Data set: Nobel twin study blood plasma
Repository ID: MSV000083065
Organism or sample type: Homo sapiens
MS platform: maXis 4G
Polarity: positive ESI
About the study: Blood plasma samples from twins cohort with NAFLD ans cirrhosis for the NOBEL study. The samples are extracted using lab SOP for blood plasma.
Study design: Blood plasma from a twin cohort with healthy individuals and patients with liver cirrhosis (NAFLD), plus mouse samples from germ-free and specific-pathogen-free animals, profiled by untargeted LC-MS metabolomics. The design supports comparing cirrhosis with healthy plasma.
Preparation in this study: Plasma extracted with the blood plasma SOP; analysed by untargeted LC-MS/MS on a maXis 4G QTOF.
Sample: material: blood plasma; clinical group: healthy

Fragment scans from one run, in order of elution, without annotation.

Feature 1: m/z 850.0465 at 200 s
- over 50%: 807.996
- 15 to 50%: 809.008,850.042
- up to 15%: 164.958,227.928,234.914,234.965,245.937,297.006,315.935,397.471,461.034,540.838,560.916,636.096,675.992,714.746,810.002

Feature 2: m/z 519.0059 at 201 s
- over 50%: 507.496
- 15 to 50%: 176.933,233.082,236.032,259.073,335.078,342.015,364.892,389.938,431.138,466.078,479.028,484.531,498.493,507.686,516.240
- up to 15%: 231.060,313.872

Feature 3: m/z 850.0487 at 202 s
- over 50%: 808.001
- 15 to 50%: 675.979,809.001,810.019,850.040
- up to 15%: 139.992,153.051,153.987,210.924,227.929,229.916,359.943,366.772,429.940,517.421,550.979,616.024,640.054

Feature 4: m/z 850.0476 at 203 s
- over 50%: 808.003
- 15 to 50%: 543.959,675.976,850.054
- up to 15%: 154.999,236.971,243.940,267.010,456.945,523.955,583.846,610.629,622.023,655.998,676.162,676.992,694.021,809.009

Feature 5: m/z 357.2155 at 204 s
- over 50%: 143.093,250.155,357.211
- 15 to 50%: 115.042,202.110,216.122,255.068
- up to 15%: 123.112,126.059,140.146,145.049,159.062,194.955,197.021,263.160,283.977,291.187,324.212

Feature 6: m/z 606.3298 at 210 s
- over 50%: 606.329
- 15 to 50%: 86.096,130.068,159.087,160.097,173.126,174.896,183.147,198.055,204.131,332.223,378.219,391.211,396.126,407.237,408.249,470.818,594.338

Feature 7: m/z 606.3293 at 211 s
- over 50%: 606.328
- 15 to 50%: 86.095,159.091,484.748,532.276,532.783,541.280
- up to 15%: 182.133,276.954,294.109,376.992,378.882,379.259,405.210,407.253,509.025,531.771,542.291

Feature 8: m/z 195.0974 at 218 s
- over 50%: 80.065,109.066,118.880,120.043,123.993,125.983,135.042,171.032,177.032,177.075
- 15 to 50%: 102.941,126.008,133.084,168.102,172.976,179.186

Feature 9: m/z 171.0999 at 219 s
- over 50%: 171.098
- 15 to 50%: 149.944,151.972
- up to 15%: 83.084,84.958,110.070,125.095,131.089,133.920,134.026,143.974,146.992,147.057,148.067,153.086,154.063,155.976,159.056

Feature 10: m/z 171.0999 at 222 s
- over 50%: 171.099
- up to 15%: 75.024,84.962,88.956,97.059,111.083,125.098,126.069,128.989,131.928,132.037,143.975,146.961,147.049,149.941,152.995,167.953

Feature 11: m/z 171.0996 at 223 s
- over 50%: 171.099
- 15 to 50%: 84.960,100.992,131.934,140.996,146.989,153.992
- up to 15%: 112.985,149.015,149.947,155.110,157.070,168.049

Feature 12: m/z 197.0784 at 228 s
- over 50%: 197.077
- up to 15%: 79.056,96.998,107.047,122.912,123.113,129.121,139.075,141.095,154.124,155.025,166.903,170.151,178.126,179.040,183.020

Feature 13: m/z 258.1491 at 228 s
- over 50%: 258.153
- up to 15%: 103.075,119.087,123.080,123.122,128.073,133.061,135.943,158.004,159.083,170.110,184.111,186.137,194.939,212.144,229.073,230.998,251.077

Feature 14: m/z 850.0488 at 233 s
- over 50%: 808.002
- 15 to 50%: 850.050
- up to 15%: 161.034,226.119,245.938,248.911,250.122,291.043,302.837,319.931,323.956,328.969,403.863,484.678,599.096,619.956,675.977,809.001

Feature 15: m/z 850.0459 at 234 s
- over 50%: 808.000
- 15 to 50%: 809.005
- up to 15%: 88.020,134.992,212.917,245.936,296.980,319.926,431.948,467.332,471.956,493.867,543.960,563.978,565.900,675.985,716.008,772.688

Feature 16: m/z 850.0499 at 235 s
- over 50%: 808.005
- 15 to 50%: 809.007,850.059
- up to 15%: 175.980,279.930,290.921,308.963,332.876,369.210,389.017,389.083,411.976,425.813,499.926,614.870,675.978,682.870,787.900

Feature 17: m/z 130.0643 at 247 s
- over 50%: 130.066
- up to 15%: 84.084,86.016

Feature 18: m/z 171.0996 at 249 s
- over 50%: 171.099
- up to 15%: 84.959,97.024,102.112,123.081,125.099,125.982,131.942,137.025,142.022,153.017,157.073

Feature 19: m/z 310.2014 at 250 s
- over 50%: 85.029,310.205
- 15 to 50%: 179.000,216.101,233.054,286.196
- up to 15%: 80.948,107.087,130.999,141.020,149.060,157.049,197.049,202.103,215.033,222.021,267.163,280.982

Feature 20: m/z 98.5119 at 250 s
- over 50%: 87.005,96.009
- 15 to 50%: 77.999,96.031,96.995,97.007
- up to 15%: 76.017,80.992,83.087,87.050

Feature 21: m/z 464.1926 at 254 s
- over 50%: 203.070,288.160,464.196
- 15 to 50%: 289.165,290.175
- up to 15%: 84.028,114.032,117.903,131.072,137.068,143.051,161.060,171.045,175.078,204.074,291.176,292.998,447.233

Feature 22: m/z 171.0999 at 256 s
- over 50%: 171.100
- 15 to 50%: 148.065
- up to 15%: 84.083,90.900,100.966,102.017,111.083,128.982,130.012,137.038,147.948,149.941,155.963,159.005,163.996

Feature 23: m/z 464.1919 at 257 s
- over 50%: 203.071,288.160,464.198
- 15 to 50%: 204.076
- up to 15%: 112.079,115.056,137.058,138.071,143.052,160.054,161.058,175.078,287.047,288.124,289.159,290.170,324.203,412.300

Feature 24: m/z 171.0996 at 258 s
- over 50%: 171.099
- up to 15%: 86.008,100.992,110.976,112.992,115.964,118.975,119.990,123.077,125.096,125.127,127.104,131.928,147.990,149.939,151.937,151.977,155.977

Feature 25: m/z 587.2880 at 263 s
- over 50%: 343.166,587.283
- 15 to 50%: 344.170
- up to 15%: 164.071,211.123,225.135,271.145,280.135,284.143,285.157,297.123,315.038,345.167,399.737,429.196,464.215,465.223,538.452

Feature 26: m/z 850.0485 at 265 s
- over 50%: 807.994
- 15 to 50%: 809.008
- up to 15%: 83.021,183.955,228.932,238.951,244.936,249.986,267.028,319.930,411.948,421.054,424.071,638.279,675.975,757.855,814.422,850.051

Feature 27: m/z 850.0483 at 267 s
- over 50%: 807.999
- up to 15%: 80.948,155.989,248.916,251.042,264.029,299.945,348.975,359.949,452.953,480.964,576.035,675.976,676.979,693.984,808.945,809.007,850.039

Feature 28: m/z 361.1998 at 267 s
- over 50%: 361.198
- 15 to 50%: 85.027,101.023,148.936,170.979,200.933,203.020,211.074,214.982,255.112,263.892,277.079,289.029,308.009,315.163,317.854,337.966,359.672

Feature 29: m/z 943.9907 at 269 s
- over 50%: 943.995
- 15 to 50%: 208.069,367.112,399.473,489.468,495.317
- up to 15%: 80.947,83.022,173.082,334.715,359.014,373.167,389.201,391.210,395.484,447.240,465.210,579.924

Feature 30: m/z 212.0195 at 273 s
- over 50%: 167.992,168.996,194.010,212.023
- 15 to 50%: 84.961,125.989,165.976,195.013
- up to 15%: 84.015,89.060,113.059,126.970,136.018,147.107,168.038,169.996,195.148,197.114

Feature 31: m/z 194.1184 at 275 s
- over 50%: 194.120
- 15 to 50%: 138.066
- up to 15%: 100.987,111.082,121.035,131.971,133.968,135.043,152.080,162.058,167.973,171.026,177.943,181.017,183.068

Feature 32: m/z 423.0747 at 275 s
- over 50%: 123.045,135.042,203.004,271.033
- 15 to 50%: 131.050,151.044,189.069,214.997,219.077,252.854,277.097,337.217,353.094,357.042,375.052,376.051,405.057,405.084

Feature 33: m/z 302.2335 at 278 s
- over 50%: 85.028,302.235
- 15 to 50%: 243.163
- up to 15%: 79.055,102.063,116.943,139.004,144.103,161.125,177.160,194.951,203.066,243.200,261.099,264.987,281.046,300.152,300.294

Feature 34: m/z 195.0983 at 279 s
- over 50%: 195.097
- 15 to 50%: 96.055,108.055,117.865,121.066,125.020,134.988,135.038,136.047,138.065,172.986,183.124,187.082

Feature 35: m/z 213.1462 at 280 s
- over 50%: 213.149
- 15 to 50%: 195.140
- up to 15%: 84.962,91.052,97.083,132.929,133.931,139.111,145.036,147.114,167.950,188.123,192.999,194.018,195.095,197.123,209.169,210.938

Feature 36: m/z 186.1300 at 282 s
- over 50%: 84.961,163.116
- 15 to 50%: 75.028,109.061,127.095,128.952,134.963,141.026,143.957,143.997,145.012,171.104,172.056,181.128
- up to 15%: 116.998,128.048,143.057,143.090

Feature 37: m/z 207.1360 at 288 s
- over 50%: 207.135
- up to 15%: 97.015,114.913,134.010,157.994,162.009,163.003,163.108,164.133,166.123,166.937,181.132,191.110

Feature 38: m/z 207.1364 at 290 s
- over 50%: 207.137
- 15 to 50%: 102.970,159.045,167.031,177.058
- up to 15%: 84.961,98.972,109.096,128.983,130.054,131.047,158.044,161.057,163.112,164.024,164.117,181.960,189.044

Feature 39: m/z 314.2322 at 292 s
- over 50%: 314.231
- 15 to 50%: 85.029,255.108,255.161
- up to 15%: 111.087,195.124,199.038,217.017,227.127,233.014,238.103,239.083,248.895,263.058,267.161,287.033,287.139,292.703

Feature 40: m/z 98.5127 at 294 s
- over 50%: 87.005,96.010
- up to 15%: 86.001,93.003

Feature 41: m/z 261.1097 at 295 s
- over 50%: 261.113
- 15 to 50%: 177.121,189.131
- up to 15%: 141.963,143.084,146.995,151.024,151.074,153.025,153.095,154.112,158.971,173.025,205.036,220.983,237.021,237.950,241.014

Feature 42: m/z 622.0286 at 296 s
- over 50%: 622.029
- up to 15%: 83.051,225.929,228.911,245.939,247.927,248.915,248.979,265.945,267.934,269.933,289.943,316.932,455.979,475.986,477.988,540.002,558.022

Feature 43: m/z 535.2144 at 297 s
- over 50%: 359.186
- 15 to 50%: 80.025,137.025,176.895,309.027,341.169,359.142,360.196,408.789,441.704,484.181,508.564,535.220
- up to 15%: 137.097,142.022,216.085,327.160,507.505

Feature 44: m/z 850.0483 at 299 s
- over 50%: 808.002
- 15 to 50%: 809.009,850.056
- up to 15%: 164.958,212.917,246.916,299.934,320.922,377.897,410.325,424.198,451.946,542.976,600.979,633.036,675.973,693.994,810.011

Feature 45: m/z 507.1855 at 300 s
- over 50%: 443.142
- 15 to 50%: 80.049,173.094,183.000,195.958,234.958,269.196,297.191,325.118,333.197,339.258,342.979,343.143,343.955,364.169,407.065,415.123,505.209

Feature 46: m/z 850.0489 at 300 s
- over 50%: 807.999
- 15 to 50%: 808.999,850.046
- up to 15%: 175.988,176.971,212.912,276.868,359.946,361.143,390.449,391.186,438.979,484.970,675.992,687.208,804.875,810.004,846.980

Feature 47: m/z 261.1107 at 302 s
- over 50%: 261.112
- up to 15%: 118.086,136.954,162.967,163.005,201.010,204.956,208.017,218.976

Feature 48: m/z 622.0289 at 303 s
- over 50%: 622.030
- 15 to 50%: 448.305,540.005
- up to 15%: 212.911,213.165,225.933,227.924,247.936,268.991,289.943,291.946,295.204,309.256,309.951,337.253,371.966,393.971,430.293

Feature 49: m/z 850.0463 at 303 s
- over 50%: 807.999
- 15 to 50%: 809.002
- up to 15%: 209.087,215.142,227.924,228.911,245.935,246.919,250.923,291.045,356.827,409.004,484.025,543.965,591.302,654.767,683.287,693.993

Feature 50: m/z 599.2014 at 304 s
- over 50%: 192.079,299.139,303.135
- 15 to 50%: 179.079,180.081,181.066,191.073,207.088,211.124,226.116,261.099,300.141,304.005,343.874,371.081,379.138,553.188,599.197

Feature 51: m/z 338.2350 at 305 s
- over 50%: 338.235
- 15 to 50%: 149.138,197.058,247.061,279.077
- up to 15%: 96.054,153.096,163.108,168.065,194.070,196.102,202.104,233.139,239.089,303.037,313.198,314.061,321.185

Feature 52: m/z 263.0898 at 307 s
- over 50%: 263.091
- 15 to 50%: 128.948,198.084
- up to 15%: 99.043,113.050,123.116,124.047,130.971,179.016,182.089,184.127,191.066,202.981,214.867

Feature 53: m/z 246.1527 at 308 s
- over 50%: 246.155
- 15 to 50%: 142.160,229.128
- up to 15%: 81.066,87.027,100.078,101.043,105.000,121.100,124.083,155.006,175.072,181.088,205.009,220.175,222.938,223.127,225.074

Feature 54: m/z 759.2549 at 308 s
- over 50%: 235.065,253.076,271.084,519.155
- 15 to 50%: 279.055,315.071,431.180,475.161,520.153,537.166,538.171
- up to 15%: 163.047,273.086,285.074,289.096,316.079,518.474,613.089

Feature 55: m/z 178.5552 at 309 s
- over 50%: 139.038,145.056,153.057
- 15 to 50%: 91.056,95.084,103.947,119.030,121.066,134.042,135.042,135.077,137.034,137.100,146.038,149.032,161.077,163.005,163.076

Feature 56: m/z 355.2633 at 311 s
- over 50%: 355.261
- 15 to 50%: 105.070,159.117,213.162
- up to 15%: 91.055,113.053,133.102,143.093,145.056,235.071,255.119,255.214,286.942,311.195,325.659,335.214,339.233,353.175

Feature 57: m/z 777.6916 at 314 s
- over 50%: 731.689
- 15 to 50%: 129.102,169.061,303.146,322.954,323.968,326.135,349.962,350.969,559.251,591.158,754.481,755.834,777.692
- up to 15%: 232.947,586.274,605.803,663.788

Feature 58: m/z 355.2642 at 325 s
- over 50%: 355.267
- 15 to 50%: 93.073,117.071,121.108,123.043,124.091,157.104,159.127,172.120,192.882,193.103,193.124,208.139,237.163,297.107,313.206,331.217,338.248

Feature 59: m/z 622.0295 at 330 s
- over 50%: 414.301,622.028
- 15 to 50%: 432.316,540.003
- up to 15%: 107.084,185.131,203.141,211.149,229.923,232.929,339.271,415.308,450.310,450.332,455.994,477.993,558.021,608.336

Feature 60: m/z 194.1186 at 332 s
- over 50%: 194.119
- 15 to 50%: 83.020,98.988,128.985,134.104,135.047,151.014,167.067
- up to 15%: 165.002,169.954
